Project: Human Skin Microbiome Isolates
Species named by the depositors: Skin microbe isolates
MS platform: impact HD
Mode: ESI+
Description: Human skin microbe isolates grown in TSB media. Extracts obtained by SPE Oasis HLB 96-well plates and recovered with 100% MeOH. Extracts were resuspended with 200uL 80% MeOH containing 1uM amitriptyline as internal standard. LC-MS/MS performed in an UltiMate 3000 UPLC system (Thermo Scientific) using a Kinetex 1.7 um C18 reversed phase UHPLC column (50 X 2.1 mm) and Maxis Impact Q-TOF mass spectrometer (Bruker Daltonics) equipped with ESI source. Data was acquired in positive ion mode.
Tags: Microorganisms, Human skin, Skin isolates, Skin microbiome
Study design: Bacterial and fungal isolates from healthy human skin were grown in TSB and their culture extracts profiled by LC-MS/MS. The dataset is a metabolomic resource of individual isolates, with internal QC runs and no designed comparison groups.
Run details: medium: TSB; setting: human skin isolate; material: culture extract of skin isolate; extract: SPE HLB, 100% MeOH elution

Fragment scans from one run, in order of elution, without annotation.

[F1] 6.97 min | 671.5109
Intense (above 33% of base peak): m/z 283.249 / 311.283
Moderate (8-33%): m/z 284.252 / 285.229 / 312.286 / 369.252 / 668.617 / 669.624
Faint (below 8%): m/z 299.243 / 551.503

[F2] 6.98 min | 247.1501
Intense (above 33% of base peak): m/z 124.057
Moderate (8-33%): m/z 120.052 / 148.061 / 154.048 / 165.089
Faint (below 8%): m/z 83.024 / 107.028 / 125.061

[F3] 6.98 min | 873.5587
Intense (above 33% of base peak): m/z 873.559
Faint (below 8%): m/z 145.018 / 194.983 / 323.083

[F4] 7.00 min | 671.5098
Intense (above 33% of base peak): m/z 283.250 / 311.283
Moderate (8-33%): m/z 284.253 / 312.287 / 668.621 / 669.624
Faint (below 8%): m/z 285.230 / 299.242 / 355.240 / 369.255

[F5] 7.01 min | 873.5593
Intense (above 33% of base peak): m/z 873.560
Faint (below 8%): m/z 194.984 / 323.087

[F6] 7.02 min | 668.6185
Intense (above 33% of base peak): m/z 283.249 / 311.283
Moderate (8-33%): m/z 284.252 / 312.286 / 668.619
Faint (below 8%): m/z 359.021 / 441.204 / 495.441 / 524.481 / 551.499

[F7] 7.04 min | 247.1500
Intense (above 33% of base peak): m/z 124.057
Moderate (8-33%): m/z 148.060 / 165.089
Faint (below 8%): m/z 83.025 / 98.027 / 107.028 / 120.050 / 125.060 / 154.047

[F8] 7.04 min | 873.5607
Intense (above 33% of base peak): m/z 873.561
Faint (below 8%): m/z 194.981 / 323.084 / 509.461 / 703.459

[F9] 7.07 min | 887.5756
Intense (above 33% of base peak): m/z 887.575
Faint (below 8%): m/z 95.050 / 194.982 / 369.252 / 370.252 / 383.221 / 387.259 / 717.465 / 725.516 / 885.561

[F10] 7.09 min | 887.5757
Intense (above 33% of base peak): m/z 887.575
Faint (below 8%): m/z 369.251 / 885.556

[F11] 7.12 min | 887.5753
Intense (above 33% of base peak): m/z 887.575
Faint (below 8%): m/z 571.309

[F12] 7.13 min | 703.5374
Intense (above 33% of base peak): m/z 145.023 / 194.981 / 369.255
Moderate (8-33%): m/z 111.086 / 127.010 / 137.105 / 299.246 / 355.240 / 370.258 / 387.265

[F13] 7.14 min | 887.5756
Intense (above 33% of base peak): m/z 887.575
Faint (below 8%): m/z 194.983

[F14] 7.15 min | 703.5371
Intense (above 33% of base peak): m/z 145.024 / 194.982 / 355.239 / 369.256
Moderate (8-33%): m/z 84.993 / 137.104 / 225.205 / 370.260 / 387.267 / 509.455

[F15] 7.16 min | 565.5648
Intense (above 33% of base peak): m/z 282.265 / 310.299
Moderate (8-33%): m/z 281.279 / 283.269 / 299.291 / 309.318 / 311.301 / 312.312 / 327.328
Faint (below 8%): m/z 284.278

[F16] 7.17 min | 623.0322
Intense (above 33% of base peak): m/z 477.985 / 540.004 / 623.031
Moderate (8-33%): m/z 331.943 / 393.963 / 413.969 / 415.966 / 455.983 / 475.990 / 558.016

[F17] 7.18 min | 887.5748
Intense (above 33% of base peak): m/z 887.575
Faint (below 8%): m/z 194.982 / 383.221

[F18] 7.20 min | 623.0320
Intense (above 33% of base peak): m/z 477.985 / 540.004 / 558.016 / 623.032
Moderate (8-33%): m/z 331.943 / 393.962 / 413.970 / 415.965 / 455.983 / 475.990

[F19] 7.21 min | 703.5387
Intense (above 33% of base peak): m/z 194.982 / 369.254
Moderate (8-33%): m/z 95.051 / 127.013 / 145.023 / 207.190 / 299.244 / 355.239 / 387.269 / 509.450

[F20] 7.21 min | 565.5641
Intense (above 33% of base peak): m/z 282.266 / 310.298
Moderate (8-33%): m/z 281.280 / 283.267 / 299.293 / 309.312 / 311.301 / 327.324 / 565.566
Faint (below 8%): m/z 284.275

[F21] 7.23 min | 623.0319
Intense (above 33% of base peak): m/z 477.985 / 540.004 / 558.015 / 623.031
Moderate (8-33%): m/z 331.943 / 393.963 / 413.969 / 415.967 / 455.981 / 475.989

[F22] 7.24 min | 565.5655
Intense (above 33% of base peak): m/z 282.265 / 310.298
Moderate (8-33%): m/z 281.282 / 283.268 / 299.294 / 309.315 / 311.301 / 327.325
Faint (below 8%): m/z 300.296 / 328.329

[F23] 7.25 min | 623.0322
Intense (above 33% of base peak): m/z 477.984 / 540.004 / 623.031
Moderate (8-33%): m/z 331.942 / 393.962 / 413.970 / 415.966 / 455.982 / 475.990 / 558.015

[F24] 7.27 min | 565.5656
Intense (above 33% of base peak): m/z 282.265 / 310.299
Moderate (8-33%): m/z 281.281 / 283.268 / 299.293 / 309.313 / 311.303 / 327.325
Faint (below 8%): m/z 300.295 / 328.328

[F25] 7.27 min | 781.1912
Intense (above 33% of base peak): m/z 781.191
Moderate (8-33%): m/z 223.044 / 299.052 / 301.050 / 355.061 / 356.061 / 357.060 / 359.021 / 360.019 / 361.014

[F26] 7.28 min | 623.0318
Intense (above 33% of base peak): m/z 477.984 / 540.004 / 558.015 / 623.032
Moderate (8-33%): m/z 331.943 / 393.963 / 413.970 / 415.966 / 455.983 / 475.989

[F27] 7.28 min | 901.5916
Intense (above 33% of base peak): m/z 901.591
Faint (below 8%): m/z 370.254 / 899.571

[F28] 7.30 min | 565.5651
Intense (above 33% of base peak): m/z 282.265 / 310.298
Moderate (8-33%): m/z 281.281 / 283.269 / 299.293 / 309.314 / 311.300 / 327.325
Faint (below 8%): m/z 328.330 / 565.566

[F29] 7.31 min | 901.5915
Intense (above 33% of base peak): m/z 901.591
Faint (below 8%): m/z 369.252 / 899.576

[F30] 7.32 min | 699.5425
Intense (above 33% of base peak): m/z 311.282 / 313.261 / 369.255
Moderate (8-33%): m/z 95.051 / 108.996 / 194.982 / 312.287 / 314.264 / 341.259 / 370.257
